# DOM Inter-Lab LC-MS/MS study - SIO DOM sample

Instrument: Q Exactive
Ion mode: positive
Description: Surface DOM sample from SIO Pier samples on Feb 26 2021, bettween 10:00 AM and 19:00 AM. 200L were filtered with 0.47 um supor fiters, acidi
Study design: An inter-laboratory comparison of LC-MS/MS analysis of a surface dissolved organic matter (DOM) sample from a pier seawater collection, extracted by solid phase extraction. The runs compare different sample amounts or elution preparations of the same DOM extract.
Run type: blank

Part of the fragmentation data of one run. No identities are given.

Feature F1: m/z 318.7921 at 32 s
244.9082 17
262.9189 66
272.8550 7
272.9032 91
280.9271 13
280.9523 13
290.9138 100
298.9627 18
308.8082 17
314.8180 10

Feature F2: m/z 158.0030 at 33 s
78.9973 19
97.0077 37
106.9920 100
111.9684 12
125.0026 98
158.0030 5

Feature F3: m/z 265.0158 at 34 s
80.9481 4
82.9450 8
90.9767 29
128.9535 24
190.9881 5
196.9614 100
200.9729 23
208.8832 6
218.9839 72
241.9998 9

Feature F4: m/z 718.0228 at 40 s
93.0191 72
95.0161 24
181.9991 42
183.9961 53
236.9996 28
288.0058 38
290.0027 100
291.9996 58
343.0062 25
345.0033 27

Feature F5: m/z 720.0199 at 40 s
93.0192 69
95.0161 30
181.9992 39
183.9960 54
236.9994 36
288.0049 24
290.0026 97
291.9997 100
293.9970 27
345.0026 29

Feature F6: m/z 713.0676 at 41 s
177.0437 55
179.0406 63
181.0374 9
283.0504 42
285.0473 100
287.0446 54
289.0410 10
336.0532 9
338.0498 19
340.0479 15
